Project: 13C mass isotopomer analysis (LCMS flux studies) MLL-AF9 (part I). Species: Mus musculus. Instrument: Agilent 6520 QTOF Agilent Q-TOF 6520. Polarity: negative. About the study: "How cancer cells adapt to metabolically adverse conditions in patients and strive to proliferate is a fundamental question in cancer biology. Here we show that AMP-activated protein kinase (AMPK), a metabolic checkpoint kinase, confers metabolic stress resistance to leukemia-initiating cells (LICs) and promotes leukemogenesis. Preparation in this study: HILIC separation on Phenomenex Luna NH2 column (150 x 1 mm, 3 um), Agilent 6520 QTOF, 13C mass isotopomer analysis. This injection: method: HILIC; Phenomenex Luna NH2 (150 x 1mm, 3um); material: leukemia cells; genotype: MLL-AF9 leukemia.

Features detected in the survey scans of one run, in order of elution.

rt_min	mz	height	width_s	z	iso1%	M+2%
18.40	529.286	1.4e3	18	1	51	-
18.43	336.897	2.4e3	61	-	-	-
18.43	329.093	2.2e3	21	-	-	-
18.48	260.918	4.0e3	87	-	-	-
18.48	325.030	3.1e3	36	-	-	-
18.50	344.030	1.6e3	55	-	-	-
18.50	558.062	1.6e3	100	-	-	-
18.50	261.057	1.3e3	11	-	-	-
18.53	332.695	1.6e3	40	-	-	-
18.53	443.130	1.3e3	23	-	-	-
18.57	331.103	2.4e3	112	-	-	-
18.57	368.998	1.6e3	10	-	-	-
18.58	286.911	1.5e3	25	-	-	-
18.58	382.100	1.4e3	9	-	-	-
18.60	484.045	2.5e3	10	1	29	-
18.60	347.085	1.9e3	24	-	-	-
18.60	808.118	1.7e3	8	-	-	-
18.60	486.248	1.7e3	52	-	-	-
18.60	172.523	1.6e3	10	-	-	-
18.60	577.992	1.6e3	10	-	-	-
18.60	423.093	1.4e3	45	-	-	-
18.60	390.129	1.3e3	13	-	-	-
18.62	522.032	3.9e3	10	1	26	-
18.62	208.533	3.8e3	11	-	-	-
18.62	573.953	3.6e3	9	1	24	57
18.62	269.518	1.4e3	10	2	34	-
18.63	260.512	3.0e3	9	-	-	-
18.63	134.046	2.4e3	22	-	-	-
18.63	346.059	2.3e3	22	-	-	-
18.65	519.932	2.1e3	11	-	-	-
18.65	389.122	1.4e3	31	-	-	-
18.67	487.280	3.6e3	292	-	-	-
18.67	376.943	3.6e3	11	1	18	38
18.67	340.994	2.6e3	9	-	-	-
18.67	378.950	1.3e3	12	-	-	-
18.67	330.077	1.3e3	7	-	-	-
18.68	444.237	1.9e3	250	-	-	-
18.68	317.094	1.5e3	58	-	-	-
18.68	982.897	1.4e3	11	-	-	-
18.68	214.914	1.2e3	20	-	-	-
18.70	327.028	1.4e3	31	-	-	-
18.70	666.588	1.3e3	11	3	82	-
18.72	358.154	1.7e3	32	-	-	-
18.72	488.268	1.6e3	56	-	-	-
18.72	360.142	1.4e3	20	-	-	-
18.72	664.324	1.2e3	5	-	-	-
18.77	479.969	1.9e3	10	1	27	-
18.77	515.945	1.5e3	9	-	-	-
18.77	442.127	1.4e3	16	-	-	-
18.78	201.024	1.6e3	23	-	-	-
18.78	516.973	1.5e3	6	-	-	-
18.78	515.951	1.4e3	10	-	-	-
18.80	144.868	5.6e3	25	-	-	-
18.80	655.830	3.1e3	16	1	27	79
18.80	659.307	2.0e3	10	1	55	-
18.80	639.857	1.7e3	16	-	-	-
18.80	174.988	1.7e3	27	-	-	-
18.82	601.892	5.1e3	14	1	29	73
18.82	652.045	4.1e3	11	1	22	-
18.82	587.976	2.3e3	13	1	41	31
18.82	408.009	2.2e3	13	-	-	-
18.82	690.000	1.9e3	13	1	34	-
18.82	168.911	1.7e3	17	-	-	-
18.82	392.900	1.3e3	13	-	-	-
18.82	546.947	1.3e3	14	-	-	-
18.83	579.909	4.4e3	10	-	-	-
18.83	158.924	2.7e3	14	-	-	-
18.83	691.797	1.5e3	12	-	-	-
18.83	535.950	1.4e3	11	2	50	-
18.83	325.516	1.4e3	9	-	-	-
18.83	675.821	1.3e3	12	-	-	-
18.85	146.865	5.5e3	26	-	-	-
18.85	729.762	1.3e3	14	-	-	-
18.85	126.903	1.3e3	23	-	-	-
18.87	192.956	2.7e3	23	-	-	-
18.87	128.896	1.5e3	18	-	-	-
18.87	156.987	1.2e3	21	-	-	-
18.88	489.274	2.0e3	208	1	36	-
18.88	148.862	1.9e3	27	-	-	-
18.90	483.962	3.5e3	10	1	43	-
18.90	402.994	2.9e3	15	1	20	-
18.90	501.265	1.9e3	180	-	-	-
18.90	283.264	1.5e3	8	-	-	-
18.90	542.898	1.3e3	18	-	-	-
18.90	504.937	1.3e3	12	-	-	-
18.92	529.287	2.2e3	147	1	32	-
18.93	594.845	2.0e3	14	-	-	-
18.93	197.807	1.8e3	112	-	-	-
18.93	358.156	1.7e3	18	-	-	-
18.93	540.907	1.5e3	15	-	-	-
18.93	390.128	1.4e3	14	-	-	-
18.93	401.197	1.4e3	49	-	-	-
18.95	558.876	1.8e3	16	-	-	-
18.95	499.279	1.4e3	77	-	-	-
18.98	331.104	2.2e3	51	-	-	-
18.98	382.548	1.8e3	16	-	-	-
19.00	191.020	1.5e3	14	-	-	-
19.02	389.118	1.5e3	17	-	-	-
19.02	173.958	1.3e3	9	-	-	-
19.03	766.104	3.0e3	19	1	31	13
19.03	325.031	2.7e3	25	-	-	-
19.03	804.057	1.5e3	11	-	-	-
19.05	329.092	1.8e3	60	-	-	-
19.07	274.051	2.9e3	273	1	22	40
19.07	344.030	1.3e3	22	-	-	-
19.07	258.763	1.3e3	102	-	-	-
19.08	347.092	1.6e3	20	1	34	22
19.08	327.033	1.4e3	13	-	-	-
19.10	782.038	4.0e3	10	1	27	18
19.10	819.997	2.0e3	9	1	25	29
19.10	329.089	1.4e3	9	-	-	-
19.10	235.180	1.2e3	21	-	-	-
19.12	371.537	2.8e3	10	-	-	-
19.12	472.252	1.9e3	11	-	-	-
19.12	283.263	1.4e3	13	-	-	-
19.17	210.932	2.0e3	34	-	-	-
19.22	110.898	3.5e3	128	-	-	-
19.23	162.839	2.0e3	7	-	-	-
19.25	529.291	1.5e3	11	-	-	-
19.25	191.018	1.4e3	42	-	-	-
19.30	112.896	3.0e3	134	-	-	-
19.33	156.989	1.6e3	33	-	-	-
19.35	486.250	1.3e3	26	-	-	-
19.37	173.956	1.6e3	115	-	-	-
19.38	288.067	1.2e3	47	-	-	-
19.40	198.953	2.2e3	42	-	-	-
19.42	119.034	2.0e3	29	-	-	-
19.42	261.056	1.3e3	38	-	-	-
19.43	313.908	1.9e3	33	-	-	-
19.48	134.894	2.2e3	51	-	-	-
19.48	288.068	1.4e3	9	-	-	-
19.48	517.265	1.3e3	11	-	-	-
19.50	207.068	1.7e3	133	-	-	-
19.52	388.130	2.3e3	125	-	-	-
19.57	488.272	1.3e3	40	-	-	-
19.60	173.957	1.7e3	34	-	-	-
19.60	195.812	1.4e3	10	-	-	-
19.63	636.244	1.6e3	84	1	33	-
19.63	330.080	1.4e3	86	-	-	-
19.65	210.933	2.2e3	11	-	-	-
19.68	423.093	1.3e3	58	-	-	-
19.68	248.042	1.3e3	44	-	-	-
19.70	344.032	1.3e3	51	-	-	-
19.72	389.118	1.6e3	16	-	-	-
19.73	521.982	2.5e3	14	1	17	-
19.73	329.094	1.7e3	23	-	-	-
19.78	379.906	1.5e3	15	-	-	-
19.82	325.031	2.5e3	79	-	-	-
19.82	311.911	1.7e3	61	-	-	-
19.82	444.235	1.3e3	17	-	-	-
19.83	331.099	1.9e3	8	-	-	-
19.83	307.078	1.9e3	30	-	-	-
19.83	234.924	1.3e3	39	-	-	-
19.83	636.243	1.3e3	11	-	-	-
19.87	214.913	1.6e3	60	-	-	-
19.88	208.933	5.0e3	103	-	-	-
19.88	389.122	1.3e3	58	-	-	-
19.90	283.263	1.4e3	49	-	-	-
19.90	317.093	1.3e3	11	-	-	-
19.92	115.075	1.7e3	19	-	-	-
19.92	488.272	1.4e3	53	-	-	-
19.97	330.076	1.3e3	14	-	-	-
20.02	195.031	1.3e3	38	-	-	-
20.03	276.045	1.4e3	7	-	-	-
20.10	358.154	1.5e3	51	-	-	-
20.13	248.972	4.7e3	88	-	-	-
20.13	636.247	1.4e3	95	1	40	-
20.13	347.091	1.4e3	17	-	-	-
20.13	115.077	1.3e3	9	-	-	-
20.15	134.894	2.1e3	112	-	-	-
20.18	283.263	1.5e3	117	-	-	-
20.20	329.092	1.9e3	53	-	-	-
20.23	472.248	1.9e3	73	-	-	-
20.23	347.086	1.2e3	14	-	-	-
20.25	331.103	1.9e3	27	-	-	-
20.27	618.235	1.3e3	113	1	39	-
20.30	175.043	3.2e3	12	-	-	-
20.30	486.247	1.6e3	62	-	-	-
20.33	311.910	2.1e3	44	-	-	-
20.35	277.928	1.4e3	8	-	-	-
20.35	261.055	1.4e3	94	-	-	-
20.35	275.931	1.3e3	22	-	-	-
20.37	235.176	1.2e3	18	-	-	-
20.37	128.891	1.2e3	7	-	-	-
20.40	517.270	1.3e3	43	-	-	-
20.42	255.233	1.9e3	22	-	-	-
20.42	331.101	1.7e3	71	-	-	-
20.42	422.107	1.3e3	185	-	-	-
20.42	199.804	1.3e3	102	-	-	-
20.43	208.935	4.9e3	6	-	-	-
20.47	234.921	1.3e3	50	-	-	-
20.48	195.810	1.6e3	169	-	-	-
20.52	141.015	1.3e3	29	-	-	-
20.53	283.266	1.2e3	7	-	-	-
20.58	196.902	1.6e3	90	-	-	-
20.60	486.249	1.4e3	60	-	-	-
20.60	347.088	1.3e3	89	-	-	-
20.62	805.986	1.8e3	69	-	-	-
20.67	115.076	1.4e3	41	-	-	-
20.68	329.921	3.4e3	124	-	-	-
